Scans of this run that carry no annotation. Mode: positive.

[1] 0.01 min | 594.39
#ProductMz, Int. (%)
393.24, 22
421.17, 21
431.01, 20
463.41, 23
495.26, 19
533.33, 30
535.21, 68
548.33, 23
549.27, 32
550.22, 88
551.14, 100
563.40, 59
576.17, 25
577.22, 26

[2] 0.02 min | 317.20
#ProductMz, Int. (%)
103.24, 6
137.18, 9
169.54, 9
170.15, 100
180.28, 10
186.13, 39
206.78, 5
218.74, 8
219.38, 7
228.20, 10
235.00, 13
239.14, 6
298.29, 8
299.24, 4

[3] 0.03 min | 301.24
#ProductMz, Int. (%)
136.16, 13
140.23, 17
154.22, 37
170.01, 20
171.14, 13
202.02, 18
219.22, 31
239.16, 23
240.28, 25
241.13, 29
245.18, 100
246.20, 12
282.36, 17
283.05, 15

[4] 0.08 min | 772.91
#ProductMz, Int. (%)
589.24, 4
712.28, 68
713.34, 100
714.37, 20
729.45, 5

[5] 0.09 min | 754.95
#ProductMz, Int. (%)
570.83, 4
571.46, 25
572.44, 10
695.34, 100
696.39, 29

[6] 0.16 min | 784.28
#ProductMz, Int. (%)
599.47, 21
600.50, 14
601.56, 4
723.41, 100
724.43, 58
725.43, 26

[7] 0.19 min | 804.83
#ProductMz, Int. (%)
620.70, 5
621.49, 33
622.48, 13
744.59, 20
745.42, 100
746.40, 35
760.43, 3
761.44, 5

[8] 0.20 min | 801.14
#ProductMz, Int. (%)
616.33, 4
739.65, 15
740.42, 100
741.38, 46
742.39, 10

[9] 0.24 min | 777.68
#ProductMz, Int. (%)
593.46, 25
594.66, 15
595.61, 43
636.34, 7
637.38, 6
648.82, 9
716.72, 17
717.38, 85
718.54, 48
719.45, 100
733.41, 41
734.56, 32
735.50, 31
745.59, 6

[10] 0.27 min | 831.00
#ProductMz, Int. (%)
388.11, 7
500.33, 6
585.35, 5
613.27, 9
629.38, 6
646.43, 7
647.50, 27
648.53, 14
688.37, 7
725.28, 5
770.46, 46
771.43, 100
772.40, 40
787.41, 10

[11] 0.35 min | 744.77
#ProductMz, Int. (%)
561.24, 4
684.47, 30
685.34, 100
686.39, 12

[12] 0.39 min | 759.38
#ProductMz, Int. (%)
574.54, 5
575.46, 12
698.47, 16
699.40, 100
700.45, 20

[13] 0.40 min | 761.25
#ProductMz, Int. (%)
303.90, 7
503.47, 6
576.36, 7
577.38, 11
619.47, 10
637.18, 20
683.50, 8
699.64, 14
700.47, 82
701.34, 100
702.35, 19
717.51, 28
727.91, 8
729.46, 6

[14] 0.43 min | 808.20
#ProductMz, Int. (%)
603.60, 4
622.86, 5
623.51, 18
624.52, 9
625.52, 43
747.36, 98
748.61, 49
749.44, 100
763.37, 11
764.34, 6

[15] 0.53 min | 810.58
#ProductMz, Int. (%)
625.51, 7
626.51, 27
627.53, 32
749.59, 19
750.47, 100
751.41, 97
752.49, 5

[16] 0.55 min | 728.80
#ProductMz, Int. (%)
523.42, 5
544.55, 3
545.43, 23
546.43, 8
667.75, 3
668.66, 23
669.42, 100
670.36, 33

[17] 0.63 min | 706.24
#ProductMz, Int. (%)
427.04, 9
521.37, 19
523.38, 7
613.32, 6
630.28, 7
630.94, 6
643.30, 7
645.29, 100
646.22, 35
647.34, 21
648.34, 8
672.27, 20
673.22, 7
675.50, 6

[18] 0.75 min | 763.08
#ProductMz, Int. (%)
415.15, 7
441.27, 14
463.39, 6
478.33, 7
479.21, 7
480.33, 16
506.27, 28
507.23, 8
621.53, 23
637.27, 6
702.35, 11
703.42, 12
719.34, 100
720.39, 20

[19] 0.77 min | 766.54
#ProductMz, Int. (%)
508.91, 3
510.06, 10
512.16, 11
583.50, 8
625.50, 11
641.40, 10
642.47, 4
691.70, 4
706.22, 9
707.36, 100
722.33, 17
723.43, 51

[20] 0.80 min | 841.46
#ProductMz, Int. (%)
584.13, 5
723.37, 3
728.51, 3
753.45, 4
757.55, 3
780.39, 9
781.42, 24
782.49, 100
783.58, 14
797.43, 4

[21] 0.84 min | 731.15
#ProductMz, Int. (%)
524.53, 3
545.58, 4
546.43, 13
547.48, 3
669.60, 16
670.42, 100
671.39, 29

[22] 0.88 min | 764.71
#ProductMz, Int. (%)
415.15, 5
480.30, 9
506.30, 7
507.26, 10
508.39, 8
622.39, 26
623.56, 8
640.51, 9
641.57, 9
704.69, 9
705.49, 6
719.34, 6
720.39, 100
721.35, 52

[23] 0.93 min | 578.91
#ProductMz, Int. (%)
202.28, 4
298.12, 6
301.17, 100
429.50, 5
449.28, 5
503.69, 11
504.74, 8
517.30, 31
518.43, 9
519.43, 7
535.12, 11
541.48, 3
547.57, 5
560.68, 8

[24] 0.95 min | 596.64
#ProductMz, Int. (%)
296.03, 25
339.17, 18
442.36, 25
482.33, 18
511.83, 22
521.07, 20
523.03, 20
536.09, 33
550.46, 24
552.15, 37
553.36, 100
554.30, 37
560.94, 20
577.35, 22

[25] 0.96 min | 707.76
#ProductMz, Int. (%)
429.39, 40
523.00, 11
523.61, 11
560.39, 13
563.03, 11
630.54, 13
646.64, 15
647.29, 100
648.39, 65
649.27, 24
672.36, 30
673.31, 12
675.65, 22
688.50, 12

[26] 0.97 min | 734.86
#ProductMz, Int. (%)
478.49, 32
479.41, 36
495.68, 28
586.65, 40
601.07, 30
606.45, 27
659.51, 34
673.32, 23
674.15, 66
675.29, 100
676.60, 25
691.31, 61
703.40, 25
716.45, 30

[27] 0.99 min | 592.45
#ProductMz, Int. (%)
281.22, 18
313.52, 18
335.40, 16
460.64, 14
503.14, 29
517.16, 18
518.52, 72
531.34, 28
532.23, 36
533.32, 61
534.30, 100
546.16, 55
549.32, 29
555.86, 21

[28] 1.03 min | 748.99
#ProductMz, Int. (%)
606.63, 4
623.63, 3
624.69, 4
625.67, 12
687.39, 17
688.39, 100
689.31, 32
690.32, 3
704.41, 32
705.46, 17

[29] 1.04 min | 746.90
#ProductMz, Int. (%)
685.57, 13
686.35, 100
687.35, 32
703.35, 9

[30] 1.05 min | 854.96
#ProductMz, Int. (%)
671.51, 14
756.53, 16
771.45, 20
772.45, 41
778.55, 14
779.64, 28
780.53, 86
781.51, 16
793.77, 14
794.50, 49
795.42, 82
796.44, 100
797.53, 17
811.51, 14

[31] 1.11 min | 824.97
#ProductMz, Int. (%)
568.26, 5
641.42, 7
736.44, 4
763.73, 5
764.71, 39
765.44, 100
766.39, 20
781.45, 4

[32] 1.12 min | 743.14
#ProductMz, Int. (%)
559.31, 5
681.81, 5
682.42, 39
683.38, 100
684.39, 28
698.52, 5
699.46, 4

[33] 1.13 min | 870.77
#ProductMz, Int. (%)
754.48, 9
757.48, 18
772.46, 13
782.44, 15
783.47, 26
784.44, 11
794.44, 9
795.43, 16
796.46, 84
797.56, 10
809.61, 13
810.63, 42
811.49, 100
812.48, 53

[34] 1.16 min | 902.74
#ProductMz, Int. (%)
754.41, 75
755.53, 33
756.47, 60
770.48, 65
773.47, 24
815.61, 33
825.45, 23
826.50, 42
827.50, 66
828.49, 100
829.40, 32
842.65, 27
843.47, 50
844.40, 64

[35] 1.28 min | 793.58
#ProductMz, Int. (%)
509.72, 11
510.36, 15
512.29, 14
538.19, 27
540.29, 4
609.34, 8
611.36, 5
651.43, 18
733.36, 100
734.31, 29
735.35, 88
749.34, 84
750.44, 17
751.42, 30

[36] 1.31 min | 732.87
#ProductMz, Int. (%)
478.73, 10
548.58, 12
600.02, 7
603.93, 8
607.64, 7
612.98, 9
633.48, 9
658.58, 16
671.81, 33
672.43, 100
673.39, 57
674.54, 25
688.46, 13
714.46, 11

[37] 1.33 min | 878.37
#ProductMz, Int. (%)
693.28, 6
729.53, 7
789.50, 6
791.44, 11
796.68, 3
800.62, 4
801.73, 4
802.71, 5
804.40, 18
805.34, 5
817.38, 100
818.40, 47
819.48, 32
820.42, 17

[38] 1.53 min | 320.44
#ProductMz, Int. (%)
118.28, 29
160.28, 44
184.32, 71
188.25, 13
191.96, 21
202.04, 13
203.25, 100
207.08, 13
228.14, 11
229.03, 16
230.25, 13
232.39, 14
287.17, 16
289.67, 15

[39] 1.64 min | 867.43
#ProductMz, Int. (%)
584.22, 34
754.46, 79
755.46, 32
779.43, 78
780.50, 36
781.47, 37
782.59, 30
784.51, 25
798.43, 60
799.51, 33
807.53, 29
808.60, 100
809.51, 37
810.60, 26

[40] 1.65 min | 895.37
#ProductMz, Int. (%)
754.46, 11
782.40, 100
783.68, 37
806.47, 9
807.45, 17
808.52, 10
809.47, 72
820.35, 56
821.51, 25
826.56, 11
834.51, 16
835.42, 25
836.35, 13
837.47, 11

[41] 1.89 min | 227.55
#ProductMz, Int. (%)
82.13, 4
84.18, 56
127.25, 84
128.26, 4
139.09, 100
140.39, 6
141.29, 18
143.22, 44
153.28, 3
169.08, 11
210.11, 8

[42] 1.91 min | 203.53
#ProductMz, Int. (%)
85.21, 10
112.27, 10
129.19, 100
130.22, 8
145.14, 10

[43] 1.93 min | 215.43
#ProductMz, Int. (%)
84.19, 85
112.34, 4
127.25, 95
128.31, 5
129.23, 39
140.17, 5
141.17, 100
142.35, 7
146.35, 3
198.23, 47

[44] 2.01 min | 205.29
#ProductMz, Int. (%)
60.32, 15
85.19, 100
112.27, 3
113.36, 13
118.23, 72
122.25, 3
128.55, 6
129.16, 36
130.24, 91
144.22, 9
145.10, 65
145.92, 10
147.20, 18
159.27, 3

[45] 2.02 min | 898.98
#ProductMz, Int. (%)
770.49, 93
771.44, 41
772.41, 33
782.56, 44
799.34, 32
800.42, 25
810.48, 35
811.48, 32
822.47, 26
823.44, 33
824.43, 100
825.54, 50
839.41, 30
840.43, 33

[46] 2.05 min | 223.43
#ProductMz, Int. (%)
104.36, 69
105.34, 49
106.29, 20
118.25, 22
150.05, 15
151.36, 14
153.32, 100
154.28, 17
163.05, 30
165.12, 20
191.24, 53
204.95, 47
206.06, 99
207.12, 43

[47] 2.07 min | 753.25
#ProductMz, Int. (%)
569.40, 26
570.51, 14
693.36, 100
694.41, 36
709.54, 4

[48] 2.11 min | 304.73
#ProductMz, Int. (%)
91.26, 10
136.15, 16
140.26, 27
160.11, 6
162.26, 58
192.22, 6
212.34, 100
213.42, 17
215.32, 38
228.40, 5
230.07, 11
244.29, 15
245.11, 17
246.17, 7

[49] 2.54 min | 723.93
#ProductMz, Int. (%)
441.25, 4
577.60, 19
578.50, 6
598.77, 18
599.46, 100
600.42, 46
663.27, 9
664.40, 5
665.34, 5
680.43, 3
681.56, 10

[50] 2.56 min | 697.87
#ProductMz, Int. (%)
415.24, 5
441.37, 3
550.36, 4
551.44, 28
552.53, 13
571.56, 4
572.47, 35
573.48, 100
574.55, 33
599.73, 5
637.53, 3
639.31, 6

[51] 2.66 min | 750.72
#ProductMz, Int. (%)
494.08, 29
495.27, 13
496.33, 18
567.43, 20
603.44, 13
605.58, 15
625.37, 100
626.40, 40
627.52, 70
690.22, 26
691.43, 86
692.43, 23
706.12, 16
707.43, 45

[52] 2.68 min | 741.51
#ProductMz, Int. (%)
558.38, 5
599.48, 9
600.60, 4
616.45, 9
617.33, 5
681.39, 60
682.36, 100
683.34, 6
697.39, 44
698.46, 16

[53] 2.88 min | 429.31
#ProductMz, Int. (%)
202.22, 41
261.27, 38
295.96, 29
309.42, 79
311.20, 100
317.16, 25
318.06, 45
329.13, 32
330.24, 23
341.34, 33
355.05, 60
358.53, 44
362.23, 47
370.33, 31

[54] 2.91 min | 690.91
#ProductMz, Int. (%)
301.17, 19
413.33, 100
630.38, 16
631.51, 4

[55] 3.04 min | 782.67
#ProductMz, Int. (%)
598.60, 5
599.50, 30
600.51, 9
722.63, 18
723.42, 100
724.41, 20

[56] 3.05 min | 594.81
#ProductMz, Int. (%)
409.75, 15
445.51, 15
448.13, 17
449.75, 17
454.86, 17
461.95, 26
466.99, 20
478.88, 17
518.11, 31
525.14, 14
533.49, 60
535.10, 100
558.99, 15
593.25, 22

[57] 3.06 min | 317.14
#ProductMz, Int. (%)
156.17, 100
160.24, 9
162.16, 7
166.30, 7
185.01, 8
200.19, 71
202.03, 11
203.32, 9
204.52, 7
226.47, 7
234.00, 11
235.25, 14
257.14, 12
259.03, 12

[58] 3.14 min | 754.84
#ProductMz, Int. (%)
549.46, 3
571.38, 28
572.43, 8
695.34, 100
696.42, 21

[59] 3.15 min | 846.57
#ProductMz, Int. (%)
561.29, 3
629.40, 4
645.09, 6
663.30, 7
688.46, 4
704.25, 7
759.50, 3
770.47, 18
771.42, 28
772.41, 66
785.61, 10
786.43, 34
787.37, 100
788.47, 25

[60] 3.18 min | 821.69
#ProductMz, Int. (%)
538.23, 3
637.23, 8
638.26, 3
735.48, 4
761.40, 100
762.39, 39
763.40, 22
777.54, 4

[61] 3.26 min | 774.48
#ProductMz, Int. (%)
590.25, 4
713.62, 18
714.41, 100
715.36, 34

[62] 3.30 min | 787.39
#ProductMz, Int. (%)
441.26, 4
506.32, 6
601.57, 3
603.49, 4
604.46, 4
645.48, 19
646.44, 5
726.41, 24
727.43, 100
728.47, 61
729.60, 14
743.33, 46
744.37, 17
745.47, 7

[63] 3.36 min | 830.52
#ProductMz, Int. (%)
544.21, 9
545.24, 6
645.58, 14
646.59, 8
647.52, 27
754.57, 9
755.50, 16
756.59, 22
768.82, 9
769.51, 74
770.49, 53
771.42, 100
772.54, 25
786.41, 7

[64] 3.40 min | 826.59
#ProductMz, Int. (%)
544.25, 4
642.55, 3
643.38, 5
752.45, 4
765.57, 13
766.55, 72
767.45, 100
768.45, 13
782.33, 3
783.43, 5

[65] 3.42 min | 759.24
#ProductMz, Int. (%)
574.45, 13
575.49, 5
697.50, 11
698.44, 100
699.42, 40
700.37, 8

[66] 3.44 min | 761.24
#ProductMz, Int. (%)
413.34, 12
478.32, 23
504.52, 10
506.42, 10
590.35, 8
619.43, 21
637.38, 9
699.70, 21
700.42, 55
701.36, 100
702.41, 16
717.35, 59
718.39, 10
719.50, 26

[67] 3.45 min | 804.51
#ProductMz, Int. (%)
522.25, 3
621.43, 35
744.59, 19
745.42, 100
746.42, 8
761.39, 4

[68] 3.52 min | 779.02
#ProductMz, Int. (%)
494.11, 17
496.22, 44
497.29, 11
522.22, 67
523.32, 17
524.39, 8
595.44, 31
653.41, 8
718.42, 36
719.39, 100
720.53, 14
734.61, 20
735.44, 44
736.46, 10

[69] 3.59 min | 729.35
#ProductMz, Int. (%)
523.51, 5
545.36, 18
546.37, 6
668.63, 10
669.37, 100
670.36, 28

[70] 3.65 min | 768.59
#ProductMz, Int. (%)
585.47, 12
643.49, 6
708.80, 29
709.44, 100
710.35, 4
725.41, 5

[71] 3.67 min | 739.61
#ProductMz, Int. (%)
614.38, 13
615.47, 100
679.28, 30
680.34, 9
695.31, 6

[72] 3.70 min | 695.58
#ProductMz, Int. (%)
549.55, 17
550.53, 6
570.61, 11
571.46, 100
572.41, 35
637.43, 9
653.50, 3

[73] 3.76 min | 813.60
#ProductMz, Int. (%)
463.21, 12
508.24, 4
528.25, 21
529.29, 6
629.47, 10
671.55, 6
752.74, 16
753.47, 73
754.47, 100
755.54, 30
756.57, 7
769.44, 31
770.42, 11
771.44, 7

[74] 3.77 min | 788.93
#ProductMz, Int. (%)
441.16, 5
506.20, 17
604.37, 8
605.44, 8
646.75, 19
647.51, 32
648.58, 7
727.65, 18
728.44, 100
729.40, 89
730.44, 20
744.32, 39
745.35, 79
746.50, 18

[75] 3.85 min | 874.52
#ProductMz, Int. (%)
691.33, 13
728.48, 22
756.49, 10
785.41, 15
786.46, 22
787.47, 27
788.43, 9
798.39, 59
799.47, 52
800.42, 34
813.31, 61
814.42, 55
815.43, 100
816.42, 28

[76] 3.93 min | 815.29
#ProductMz, Int. (%)
529.33, 3
631.38, 7
753.59, 4
754.59, 43
755.46, 100
756.45, 69
757.46, 14
770.52, 5
771.48, 12
772.46, 4

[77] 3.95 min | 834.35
#ProductMz, Int. (%)
649.53, 19
650.49, 12
651.63, 5
747.56, 6
756.41, 4
773.35, 100
774.43, 46
775.39, 24
791.40, 4

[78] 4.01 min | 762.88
#ProductMz, Int. (%)
415.41, 12
441.22, 13
479.49, 12
480.31, 26
506.30, 25
507.50, 14
621.48, 37
622.47, 13
637.37, 23
639.42, 15
702.53, 15
703.43, 17
719.36, 100
720.58, 33

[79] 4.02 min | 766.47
#ProductMz, Int. (%)
510.26, 7
582.39, 6
583.48, 7
625.75, 4
642.65, 4
649.20, 4
692.76, 4
706.32, 20
707.48, 100
708.59, 11
722.85, 9
723.58, 30
724.42, 3
747.12, 4

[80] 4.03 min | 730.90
#ProductMz, Int. (%)
524.45, 5
545.41, 3
546.43, 17
547.51, 4
669.66, 17
670.43, 100
671.40, 27
672.42, 7

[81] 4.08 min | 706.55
#ProductMz, Int. (%)
265.34, 8
523.14, 9
524.08, 9
542.28, 13
560.17, 14
561.48, 9
589.20, 15
614.19, 24
645.48, 9
646.33, 100
647.32, 43
672.83, 22
673.61, 11
687.66, 15

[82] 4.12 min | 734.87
#ProductMz, Int. (%)
301.19, 18
401.87, 17
455.44, 100
456.33, 26
487.20, 23
521.26, 23
551.38, 20
666.73, 21
674.34, 87
675.21, 84
691.57, 62
699.27, 21
702.40, 26
703.62, 68

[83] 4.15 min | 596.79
#ProductMz, Int. (%)
317.20, 29
318.24, 28
377.12, 11
412.22, 20
453.01, 11
455.33, 11
521.20, 19
523.50, 16
536.38, 19
537.42, 27
553.13, 100
554.05, 10
563.53, 16
565.52, 9

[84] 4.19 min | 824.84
#ProductMz, Int. (%)
568.34, 6
640.53, 3
641.36, 6
756.43, 4
763.64, 4
764.64, 37
765.44, 100
766.39, 35
781.46, 3

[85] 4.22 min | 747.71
#ProductMz, Int. (%)
463.28, 9
583.88, 6
606.53, 4
622.50, 6
623.55, 7
649.54, 5
672.70, 4
686.37, 13
687.31, 100
688.39, 35
689.38, 5
703.33, 37
704.48, 18
705.69, 5

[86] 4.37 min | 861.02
#ProductMz, Int. (%)
441.44, 3
645.23, 3
675.81, 5
676.51, 24
677.56, 24
678.48, 7
728.78, 4
784.47, 4
799.39, 11
800.51, 69
801.51, 100
802.52, 36
817.46, 3
841.64, 3

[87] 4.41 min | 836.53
#ProductMz, Int. (%)
552.32, 16
652.39, 18
653.35, 15
748.66, 18
753.40, 10
754.50, 50
761.73, 18
768.53, 10
775.55, 20
776.45, 100
777.49, 80
778.44, 17
793.57, 14
818.60, 13

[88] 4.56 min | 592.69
#ProductMz, Int. (%)
180.11, 24
310.51, 12
375.32, 7
489.34, 17
531.36, 12
532.39, 20
533.29, 24
534.27, 10
545.34, 11
546.18, 17
547.47, 22
549.18, 100
550.19, 13
573.56, 13

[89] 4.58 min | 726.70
#ProductMz, Int. (%)
521.41, 3
542.50, 8
543.45, 26
544.54, 9
601.54, 7
636.77, 3
652.77, 3
665.76, 8
666.55, 76
667.42, 100
668.38, 43
682.38, 11
683.46, 13
684.49, 5

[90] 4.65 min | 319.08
#ProductMz, Int. (%)
140.28, 100
144.16, 72
156.18, 77
160.18, 44
162.19, 86
192.09, 40
207.16, 62
227.99, 97
246.11, 43
259.01, 83
259.98, 40
261.06, 86
275.11, 41
287.14, 41

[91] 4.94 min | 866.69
#ProductMz, Int. (%)
734.51, 21
754.52, 77
755.56, 18
778.63, 21
779.44, 100
780.45, 39
782.50, 23
783.49, 71
784.53, 29
798.55, 53
806.43, 30
807.36, 34
808.50, 93
809.59, 25

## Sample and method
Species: Mus musculus
Mass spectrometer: LTQ FT
Material: spinal cord tissue section
Title: mouse embryo tissue section nanoDESI data dependent collection
